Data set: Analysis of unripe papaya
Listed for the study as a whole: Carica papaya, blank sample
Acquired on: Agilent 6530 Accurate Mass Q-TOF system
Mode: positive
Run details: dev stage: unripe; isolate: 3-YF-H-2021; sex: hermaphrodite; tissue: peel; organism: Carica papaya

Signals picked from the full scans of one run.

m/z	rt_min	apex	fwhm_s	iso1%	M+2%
279.158	34.51	1.2e3	21	-	-
748.039	34.53	1.6e3	12	-	-
274.272	34.53	1.4e3	3	-	-
98.061	34.54	2.0e3	66	-	-
694.139	34.54	1.8e3	13	52	-
512.414	34.55	1.5e3	34	-	-
463.129	34.55	1.1e3	6	-	-
425.215	34.56	1.2e3	11	-	-
284.330	34.57	1.5e3	24	-	-
600.464	34.57	1.2e3	7	-	-
185.094	34.59	2.4e3	14	-	-
380.335	34.59	1.8e3	16	-	-
308.279	34.59	1.3e3	14	-	-
382.437	34.60	1.4e3	5	-	-
246.241	34.60	1.3e3	12	-	-
163.128	34.60	1.2e3	2	-	-
158.153	34.62	1.6e3	12	-	-
312.361	34.63	1.9e3	13	-	-
228.197	34.63	2.0e3	10	-	-
424.355	34.65	1.8e3	3	-	-
660.491	34.65	1.2e3	19	-	-
158.081	34.65	2.0e3	19	-	-
441.358	34.65	1.4e3	4	-	-
185.097	34.66	1.6e3	1	-	-
540.445	34.67	1.2e3	32	-	-
308.280	34.69	1.3e3	4	-	-
60.045	34.69	2.7e3	140	-	-
102.084	34.70	1.2e3	3	-	-
193.142	34.70	1.5e3	12	-	-
274.273	34.71	1.7e3	20	-	-
102.089	34.71	1.5e3	4	-	-
352.306	34.72	2.5e3	44	-	-
408.311	34.74	1.9e3	11	-	-
468.388	34.74	1.5e3	14	-	-
336.306	34.76	1.9e3	7	-	-
185.093	34.77	2.2e3	8	-	-
424.360	34.77	2.0e3	22	-	-
341.396	34.77	1.6e3	8	-	-
352.306	34.78	2.2e3	83	-	-
102.086	34.78	1.5e3	6	-	-
319.283	34.78	1.3e3	2	-	-
284.330	34.79	1.2e3	7	-	-
228.196	34.79	1.6e3	5	-	-
616.459	34.79	1.5e3	4	-	-
540.440	34.82	1.2e3	2	-	-
246.240	34.82	1.2e3	4	-	-
419.315	34.82	2.7e3	44	-	-
468.387	34.83	1.7e3	27	-	-
924.015	34.84	2.0e3	20	-	-
434.330	34.85	2.0e3	4	-	-
308.277	34.85	1.3e3	6	-	-
473.323	34.85	3.0e3	10	41	-
149.025	34.85	1.4e3	4	-	-
228.195	34.86	1.4e3	2	-	-
482.403	34.87	1.3e3	8	-	-
312.361	34.87	1.5e3	20	-	-
415.319	34.87	2.3e3	7	-	-
102.088	34.89	1.5e3	2	-	-
496.414	34.89	1.1e3	11	-	-
748.037	34.89	1.6e3	12	-	-
408.314	34.90	1.4e3	5	-	-
226.178	34.90	1.3e3	6	-	-
694.140	34.90	2.0e3	20	-	-
336.308	34.90	1.6e3	38	-	-
163.131	34.90	1.3e3	3	-	-
284.328	34.92	1.3e3	4	-	-
158.964	34.92	1.3e3	20	-	-
218.210	34.92	1.5e3	20	-	-
496.420	34.92	1.2e3	4	-	-
102.082	34.93	1.3e3	8	-	-
335.279	34.93	1.2e3	6	-	-
193.145	34.94	1.5e3	1	-	-
572.436	34.94	2.5e3	257	-	-
616.463	34.95	2.1e3	76	-	-
193.142	34.95	1.2e3	4	-	-
163.131	34.95	1.5e3	7	-	-
343.209	34.95	1.2e3	2	-	-
304.298	34.95	1.2e3	2	-	-
185.095	34.95	2.3e3	20	-	-
438.377	34.95	1.3e3	12	-	-
440.358	34.96	2.9e3	13	-	-
144.981	34.97	1.2e3	3	-	-
102.087	34.97	1.5e3	9	-	-
420.324	34.97	1.5e3	8	-	-
158.965	34.97	1.3e3	4	-	-
279.163	34.97	1.3e3	3	-	-
556.437	34.97	1.2e3	4	-	-
424.356	34.98	2.0e3	3	-	-
308.280	34.99	1.5e3	5	-	-
284.331	34.99	1.3e3	4	-	-
218.212	34.99	1.7e3	5	-	-
408.318	34.99	1.4e3	3	-	-
228.198	35.00	1.7e3	9	-	-
291.251	35.02	1.3e3	8	-	-
380.334	35.03	1.6e3	43	-	-
512.412	35.03	1.4e3	4	-	-
420.321	35.03	1.4e3	12	-	-
279.159	35.03	1.4e3	8	-	-
350.324	35.03	1.4e3	4	-	-
660.491	35.04	1.6e3	48	-	-
